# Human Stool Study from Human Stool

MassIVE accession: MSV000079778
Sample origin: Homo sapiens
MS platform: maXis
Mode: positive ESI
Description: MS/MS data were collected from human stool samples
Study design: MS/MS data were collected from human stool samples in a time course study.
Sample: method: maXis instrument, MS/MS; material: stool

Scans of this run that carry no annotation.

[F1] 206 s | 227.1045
100.9928:47 126.0429:16 139.0526:30 143.0026:12 145.0178:100 154.0655:19 161.0648:43 163.0282:51 171.0310:11 181.0387:12 181.0771:25 183.0783:21 189.0429:65 199.0880:12 205.0906:34 207.0542:56 208.0589:11 227.1046:23

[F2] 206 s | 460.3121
133.0861:100 134.0908:16 151.0333:16 175.0556:33 177.1121:67 178.1179:16 187.1398:14 193.0650:52 195.0598:29 196.0666:13 219.0783:15 221.1376:27 263.1063:18 371.2267:13 415.2538:47 439.2133:38 440.2169:14 460.3124:19

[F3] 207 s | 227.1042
100.9925:48 119.0021:11 126.0444:10 139.0523:56 143.0022:12 145.0177:100 154.0648:15 161.0648:54 163.0276:63 181.0384:11 181.0754:38 183.0775:37 189.0430:77 190.0464:12 199.0874:24 205.0915:30 207.0539:56 227.1027:11

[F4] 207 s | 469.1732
178.9988:9 205.0144:23 222.0191:9 248.0334:17 249.0432:34 250.0417:15 292.0594:18 293.0695:27 307.0856:11 308.0889:8 337.0944:51 338.0995:9 380.1131:13 381.1178:37 425.1464:46 426.1497:11 467.1838:11 469.1720:100

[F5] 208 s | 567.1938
189.0439:6 207.0527:5 233.0697:20 251.0792:15 277.0963:17 303.1115:7 321.1212:9 365.1480:9 409.1759:14 453.2012:100 454.2053:23 455.2057:4

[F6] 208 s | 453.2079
393.2097:35 394.2101:9 451.2154:100 453.2107:65

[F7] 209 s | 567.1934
189.0452:6 207.0523:6 233.0694:19 251.0813:13 259.0836:5 277.0949:16 303.1132:6 321.1234:9 365.1480:9 409.1758:21 453.2002:100 454.2033:26 469.1783:5

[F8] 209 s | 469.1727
129.1059:26 137.0846:17 145.0663:16 195.1172:16 215.1401:14 248.0397:16 249.0419:58 292.0605:18 293.0669:31 294.0711:15 337.0932:32 338.0953:26 381.1179:18 395.1614:18 409.1767:23 425.1456:30 467.1812:76 469.1719:100

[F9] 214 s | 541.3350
101.0725:40 136.0767:16 143.1171:13 156.0108:14 157.1321:29 185.1279:21 185.1617:12 196.1418:12 200.1401:13 209.0928:26 227.1017:15 229.1571:100 230.1600:13 244.1234:14 279.1335:12 313.1877:19 339.2078:12 539.1823:11

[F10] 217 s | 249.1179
100.9926:41 126.0451:13 139.0522:45 145.0184:91 148.0578:17 161.0654:61 163.0279:60 174.0747:18 181.0389:15 183.0782:37 189.0439:97 190.0484:10 196.0855:11 205.0910:31 207.0547:52 227.1035:30 233.0692:100 249.1167:45

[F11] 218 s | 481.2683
227.1045:1 249.1183:9 250.1204:1 481.2703:100

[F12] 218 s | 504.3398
133.0867:100 134.0900:26 175.0544:35 177.1137:62 179.1181:12 193.0652:42 194.0721:15 195.0607:29 219.0822:21 221.1361:20 239.1637:9 351.1589:11 415.2546:10 459.2832:53 460.2870:15 483.2392:31 484.2510:15 504.3348:44

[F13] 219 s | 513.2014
178.9983:8 205.0169:12 222.0185:7 248.0366:12 249.0422:33 263.0575:10 293.0679:24 319.0992:6 336.0857:17 337.0933:20 381.1236:28 382.1251:6 424.1385:15 425.1469:31 469.1762:45 470.1761:14 511.1964:6 513.2028:100

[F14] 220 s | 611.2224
233.0702:14 251.0816:7 277.0965:21 303.1131:9 321.1237:5 453.2021:11 497.2295:100 498.2322:22 499.2309:5

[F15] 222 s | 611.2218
170.0994:5 189.0440:7 207.0578:7 229.1562:5 233.0690:12 249.1179:5 251.0759:8 277.0944:18 303.1117:10 321.1202:7 327.2251:6 347.1419:9 410.1750:5 453.2008:11 497.2283:100 498.2293:16 499.2290:8 611.2238:6

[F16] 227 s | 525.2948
249.1177:1 271.1308:7 272.1324:1 525.2967:100

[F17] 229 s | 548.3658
110.0731:13 133.0872:100 134.0874:14 175.0542:39 177.1118:89 178.1127:14 193.0648:22 195.0652:43 201.1217:13 219.0837:24 221.1355:34 263.1078:20 309.1934:13 503.3080:68 513.2100:15 514.1996:15 527.2664:53 548.3612:27

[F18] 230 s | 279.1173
116.9649:41 132.9582:15 134.9741:10 138.0335:75 139.0328:11 147.0376:43 158.9729:17 160.0464:33 160.9908:51 176.9844:14 179.0010:55 182.0596:14 187.0066:12 202.9984:18 203.0182:12 205.0163:100 231.0320:21 249.0424:47

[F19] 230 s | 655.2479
189.0415:4 233.0693:9 251.0810:8 277.0966:21 303.1120:5 321.1239:8 347.1383:6 365.1535:5 453.2013:4 497.2268:14 541.2546:100 542.2574:36 543.2609:9 655.2467:7

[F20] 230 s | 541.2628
67.9118:1 120.0824:1 138.0316:1 150.0634:2 185.1678:1 187.1093:1 229.1581:3 242.1522:1 251.0822:2 271.1324:1 277.0923:2 293.1415:2 409.1718:1 481.2662:2 482.2477:1 497.2325:2 539.2675:18 541.2638:100

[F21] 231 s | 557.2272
215.1381:44 222.0179:24 229.1568:14 231.1024:11 243.1310:12 248.0331:12 249.0417:15 271.1315:16 293.0661:13 307.0839:11 337.0944:15 425.1446:24 468.1765:15 469.1754:19 513.1973:39 555.2282:28 555.3034:12 557.2258:100

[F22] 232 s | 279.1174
116.9635:49 132.9594:13 137.0364:13 138.0332:69 146.0428:14 147.0390:56 158.9745:14 160.0450:29 160.9898:42 161.0639:13 176.9837:17 179.0001:53 182.0607:13 203.0011:36 205.0161:100 227.1051:12 231.0325:19 249.0415:60

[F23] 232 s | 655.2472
129.1022:9 182.0793:9 200.1357:10 201.1251:8 229.1185:8 229.1516:9 233.0757:15 251.0816:12 277.0917:21 303.1097:10 321.1182:12 347.1434:8 497.2253:14 498.2301:10 541.2529:100 542.2567:23 543.2597:13 655.2494:11

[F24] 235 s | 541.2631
481.2624:24 482.2659:7 539.2689:96 541.2635:100

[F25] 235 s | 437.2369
117.0599:4 120.0827:7 129.1051:3 136.0764:12 144.0859:4 146.0577:3 159.0954:3 185.0827:3 188.0719:13 207.1135:6 209.0937:3 264.1442:3 268.0910:3 271.1254:3 293.1442:4 375.1903:3 435.2110:6 437.2373:100

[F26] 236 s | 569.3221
271.1311:1 293.1450:8 294.1470:1 569.3242:100

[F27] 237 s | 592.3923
133.0872:100 175.0546:18 175.0951:12 177.1123:91 178.1150:11 193.0679:29 195.0611:27 221.1370:31 265.1624:18 309.1915:11 317.1128:12 353.2150:13 503.3037:15 547.3325:47 548.3378:15 571.2881:30 572.2969:20 592.3932:77

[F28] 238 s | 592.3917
133.0874:100 134.0897:12 136.0777:9 175.0549:12 177.1128:64 178.1153:14 193.0641:20 195.0621:16 219.1280:10 221.1390:27 265.1660:16 309.1888:10 547.3331:42 548.3354:10 557.2111:11 571.2936:31 572.2975:12 592.3912:54

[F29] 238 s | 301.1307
116.9647:23 134.9747:10 137.0372:12 138.0329:100 146.0402:10 147.0384:54 158.9769:10 160.0464:36 160.9898:46 177.0057:9 179.0004:40 182.0598:19 204.0083:10 205.0158:79 231.0312:27 249.0429:52 275.0582:15 293.0686:32

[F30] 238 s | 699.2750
233.0708:7 251.0797:5 277.0964:10 321.1237:10 365.1479:5 391.1631:8 497.2327:4 541.2537:11 542.2596:5 585.2808:100 586.2857:29 587.2866:7 699.2745:10

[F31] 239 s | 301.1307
116.9641:21 125.0251:11 132.9600:10 134.9747:11 137.0368:14 138.0333:100 147.0383:56 158.9752:19 160.0463:26 160.9896:29 179.0003:40 182.0597:14 203.0031:11 205.0155:54 231.0345:22 248.0334:12 249.0422:51 293.0685:29

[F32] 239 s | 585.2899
133.0858:2 159.0948:1 171.1138:1 185.0939:1 187.1069:1 187.1429:1 197.1261:1 203.0996:2 207.0522:1 229.1573:2 277.1307:1 285.0205:1 293.1499:2 525.2891:2 541.2563:2 558.0144:1 583.2955:21 585.2904:100

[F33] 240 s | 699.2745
233.0690:7 251.0772:5 277.0958:10 321.1208:7 347.1372:7 365.1541:4 391.1629:4 497.2336:4 541.2585:8 585.2798:100 586.2822:23 587.2878:10 601.2564:4 699.2751:7

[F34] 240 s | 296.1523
100.9925:40 142.9825:35 145.0198:67 152.0585:32 161.0675:34 163.0294:49 164.0302:42 167.0235:32 175.0536:33 183.0822:32 189.0430:100 193.0369:32 207.0556:36 233.0726:30 234.0773:41 251.0813:35 277.0957:44 294.1456:36

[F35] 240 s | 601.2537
189.0516:13 217.1358:15 233.1238:14 242.1509:13 244.1338:23 292.0624:26 293.1447:38 337.0954:26 372.1952:14 387.0830:16 403.1157:14 421.3866:14 426.2421:24 456.2954:14 469.1770:22 554.3101:16 599.2612:53 601.2540:100

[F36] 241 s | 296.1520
100.9885:62 131.0848:38 139.0529:50 145.0175:100 167.0173:39 168.9954:54 189.0472:80 193.0356:64 205.0887:45 207.0543:46 233.0672:42 238.0040:39 251.0803:54 252.0850:41 272.1311:43 277.0953:55 279.0868:36 294.1460:56

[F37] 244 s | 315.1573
100.9919:14 139.0518:16 145.0177:46 161.0647:28 163.0284:29 174.0740:25 183.0788:23 189.0435:56 196.0863:19 205.0899:16 207.0542:48 233.0698:80 240.1125:13 251.0804:46 271.1314:19 277.0962:52 293.1435:40 315.1577:100

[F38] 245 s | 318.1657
111.0423:25 145.0175:84 149.0406:26 163.0287:35 189.0439:100 193.0669:25 207.0529:65 233.0707:66 234.0733:47 235.0689:34 237.0645:33 251.0788:51 252.0871:25 277.0975:49 278.0978:49 294.1471:42 315.6568:78 316.1609:61

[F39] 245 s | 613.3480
315.1578:4 315.6594:2 316.1591:1 613.3497:100

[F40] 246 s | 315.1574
100.9919:15 145.0177:49 161.0650:33 163.0283:29 174.0726:17 183.0784:21 189.0437:67 196.0858:23 207.0544:55 218.0997:18 227.1052:14 233.0703:89 240.1109:20 251.0803:51 271.1295:19 277.0966:57 293.1439:40 315.1570:100

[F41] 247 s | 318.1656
145.0183:47 161.0661:33 163.0278:30 163.0616:18 189.0438:47 207.0556:38 211.0484:20 233.0706:52 234.0740:25 235.0715:17 251.0811:42 252.0873:22 255.0707:18 277.0970:38 278.1007:17 294.1467:17 315.6585:100 316.1596:29

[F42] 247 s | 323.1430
116.9636:28 125.0243:15 138.0334:100 147.0388:62 158.9728:11 160.0457:38 160.9891:19 161.0478:10 179.0002:22 182.0585:27 202.9988:13 204.0067:12 205.0161:55 222.0174:14 231.0325:14 249.0419:34 275.0561:10 293.0706:32

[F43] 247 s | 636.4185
129.1004:12 133.0858:87 134.0894:17 177.1122:86 178.1205:11 187.1069:23 265.1617:15 315.1571:20 321.1320:14 323.1469:13 353.2208:11 442.2714:11 591.3582:37 592.3663:18 593.3713:12 615.3097:15 633.3285:13 636.4204:100

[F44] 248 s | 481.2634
120.0821:4 153.0209:3 215.1447:3 367.1673:3 425.2389:3 460.3029:4 479.2460:65 481.2620:100

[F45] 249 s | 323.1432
116.9633:29 138.0331:100 146.0424:17 147.0379:77 160.0464:33 160.9910:31 176.9887:23 178.9969:26 182.0601:20 183.0806:21 203.0743:15 205.0170:56 207.0145:16 223.0285:19 233.0717:17 249.0419:39 275.0587:20 293.0669:38

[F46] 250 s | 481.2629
120.0809:8 136.0754:4 153.0180:4 171.1142:2 173.0882:2 197.1370:2 201.0862:3 215.0803:2 221.1317:2 227.1020:2 229.1526:2 266.1219:3 294.1597:2 302.1637:2 419.2241:3 479.2471:31 479.3204:2 481.2623:100

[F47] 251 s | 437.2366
110.0682:16 136.0754:31 145.0211:15 165.0130:12 166.0934:13 173.1309:15 193.0916:14 197.1324:14 204.1646:12 206.0977:14 229.1547:17 241.0812:13 294.1119:13 295.1623:19 364.1603:14 385.7317:13 418.2402:15 437.2336:100

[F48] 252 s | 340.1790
145.0191:35 161.0628:18 163.0280:32 168.9968:21 189.0430:51 190.0491:18 196.0870:18 207.0537:34 233.0705:58 234.0735:22 251.0818:38 252.0837:24 277.0943:36 278.1005:18 316.1600:18 337.6714:100 338.1718:46 340.1768:23

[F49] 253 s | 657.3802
337.1730:1 337.6749:1 657.3811:100

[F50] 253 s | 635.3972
131.0718:8 133.0884:100 134.0914:9 175.0982:10 177.1143:42 178.1168:8 221.1420:8

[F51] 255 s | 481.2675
120.0815:6 136.0773:4 164.0731:3 198.1324:4 205.1407:3 212.1070:3 221.1363:4 235.1128:3 288.1355:3 315.1606:4 344.1681:3 348.1504:3 368.1081:4 368.3293:3 384.2066:3 460.3069:3 479.2562:14 481.2673:100

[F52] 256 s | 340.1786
133.0850:34 136.0763:33 156.0767:33 163.0258:50 164.0707:52 177.1125:45 183.0774:33 189.0443:52 207.0550:89 218.0955:37 233.0679:77 251.0798:41 252.0851:48 278.0962:65 294.1408:33 316.1561:44 337.6727:100 340.1770:98

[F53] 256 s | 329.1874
121.0633:28 122.0648:16 133.0867:100 146.0880:18 170.0677:17 175.0917:17 177.1117:47 178.1110:25 181.0999:16 182.0293:18 184.9939:16 185.0967:19 188.1052:36 219.1047:20 221.1318:39 238.0443:30 267.1668:17 321.1242:21

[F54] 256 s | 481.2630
120.0798:4 136.0739:11 146.0592:5 164.0739:4 185.1308:5 199.1807:4 217.1015:6 291.0922:5 308.1696:4 314.7198:4 336.1132:5 337.1708:4 341.1438:4 364.1371:4 415.1048:6 479.0017:5 479.2442:14 481.2607:100

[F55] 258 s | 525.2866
136.0753:4 171.1158:3 187.1075:10 458.1997:5 523.2710:84 525.2866:100

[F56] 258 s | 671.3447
116.0679:5 155.0791:5 157.0841:5 188.1484:8 218.1302:7 229.1528:8 231.0976:5 263.1376:5 288.1722:5 313.2010:5 338.0394:6 348.1644:6 391.1573:6 460.1738:5 513.6656:5 613.3456:12 669.2889:7 671.3438:100

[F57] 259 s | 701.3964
701.3978:100

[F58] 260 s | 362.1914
133.0857:18 145.0189:20 161.0624:9 168.9978:11 177.1127:21 189.0429:24 196.0853:11 207.0550:13 218.0981:9 221.1366:10 233.0690:33 234.0725:11 251.0811:21 277.0955:16 321.1197:12 359.6836:48 360.1837:24 362.1912:100

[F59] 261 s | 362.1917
133.0846:22 144.0783:9 145.0146:7 163.0278:9 175.0532:7 177.1126:14 183.0801:8 189.0409:12 196.0838:7 233.0676:17 234.0672:8 251.0793:8 277.0965:15 337.6686:16 338.1739:14 359.6819:32 360.1854:15 362.1915:100

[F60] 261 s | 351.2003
106.0738:14 131.0647:20 133.0865:100 134.0878:28 144.0779:28 177.1118:95 178.1156:14 196.0983:18 199.0943:18 206.0659:16 217.1040:20 221.1377:26 261.1188:19 265.1704:13 287.1431:25 288.1996:13 331.1700:24 347.1715:14

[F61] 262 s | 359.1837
133.0869:26 145.0180:24 152.0581:15 161.0634:26 163.0279:24 174.0731:18 177.1126:16 189.0427:45 196.0874:24 207.0543:33 218.0986:34 233.0692:39 240.1137:15 251.0805:25 277.0961:39 321.1218:28 337.1699:26 359.1826:100

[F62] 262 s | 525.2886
110.0736:3 120.0797:4 129.1026:2 136.0744:4 147.0795:2 166.0933:3 173.1280:3 180.0955:3 187.1067:7 197.1273:2 199.1780:3 219.1462:4 229.1148:3 229.1536:5 269.1410:2 459.2030:3 523.2714:13 525.2882:100

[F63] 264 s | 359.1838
100.9921:24 133.0864:21 145.0159:34 161.0650:18 163.0297:18 189.0448:29 196.0867:21 199.1792:21 207.0541:43 218.1006:34 227.1067:17 233.0695:44 251.0808:28 259.0818:18 277.0923:24 321.1209:21 337.1700:25 359.1835:100

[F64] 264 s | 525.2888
120.0816:4 136.0759:3 155.0780:2 159.0950:3 172.0655:3 187.1075:6 227.0600:3 227.1706:2 229.0833:3 263.1326:4 279.1675:3 280.1681:2 298.1564:2 328.2177:3 343.1812:2 354.1837:2 523.2706:14 525.2886:100

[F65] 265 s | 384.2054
133.0863:9 144.0774:5 145.0185:4 161.0646:3 177.1127:7 189.0427:5 196.0835:2 207.0558:4 233.0699:7 240.1145:2 251.0781:3 277.0944:4 281.0894:3 359.6818:7 381.1991:3 381.6974:12 382.1972:8 384.2045:100

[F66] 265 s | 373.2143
131.0683:11 133.0868:100 134.0911:10 144.0773:37 166.0904:10 173.0722:5 177.1127:73 178.1145:10 217.1036:15 221.1374:14 243.1210:6 261.1281:7 283.1743:6 287.1434:9 305.1493:5 331.1733:11 347.1666:9 349.1775:7

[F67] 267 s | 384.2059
110.0762:3 133.0869:12 144.0749:5 174.0700:4 177.1133:6 189.0438:5 207.0519:5 221.1367:4 227.1051:3 233.0708:7 234.0784:4 240.1221:4 277.0975:3 359.6850:3 381.2025:4 381.6973:18 382.1941:11 384.2053:100

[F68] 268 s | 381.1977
133.0873:15 145.0188:15 161.0644:12 177.1129:19 183.0803:15 189.0453:27 196.0857:20 207.0548:12 218.0991:15 233.0710:39 240.1157:14 251.0806:18 262.1254:11 277.0969:26 284.1395:10 321.1224:16 359.1812:20 381.1980:100

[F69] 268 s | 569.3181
101.0707:5 129.1051:4 136.0756:4 166.0826:4 183.1141:8 185.0945:4 196.1398:3 208.0688:3 210.1096:3 211.1066:5 213.1653:4 228.1344:6 229.1571:4 339.1664:17 340.1631:3 567.2989:50 567.3942:4 569.3149:100

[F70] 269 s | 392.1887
103.0590:30 110.0718:33 120.0811:100 133.0859:19 138.0344:22 144.0820:21 159.0894:21 161.0483:17 199.1821:50 229.1072:16 233.1653:33 249.0398:22 257.1313:18 277.0898:17 279.1672:24 309.1562:21 347.1840:19 390.1263:29

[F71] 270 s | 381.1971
120.0828:28 133.0857:53 145.0179:24 161.0673:33 163.0300:24 177.0548:24 177.1122:41 183.0758:23 207.0536:23 221.1417:22 233.0697:69 240.1116:33 251.0820:53 262.1218:28 277.0953:52 347.1533:26 365.1530:23 381.1956:100

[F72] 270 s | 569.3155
101.0714:3 120.0829:10 136.0752:4 155.0819:4 183.1109:4 185.1622:3 200.1386:3 215.1410:3 219.1534:3 227.1922:3 229.1558:6 303.1014:4 339.1674:5 370.1753:5 373.0991:3 423.2004:3 567.2997:24 569.3155:100

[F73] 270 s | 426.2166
99.0460:16 120.0843:12 130.0617:13 132.0754:11 159.0912:11 212.0736:10 249.1072:16 261.1357:13 294.0905:10 305.1658:13 313.2191:11 341.0631:11 349.1857:17 358.1699:12 375.1901:12 391.1964:15 392.1996:14 426.2144:100

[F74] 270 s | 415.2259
120.0817:76 143.1187:72 145.0184:65 151.0378:40 159.0909:85 170.0546:40 189.0439:50 218.1071:44 229.1519:38 233.0688:100 239.1474:36 277.1039:49 303.1183:42 321.1281:48 347.1680:45 348.1576:37 370.1751:38 392.1841:46
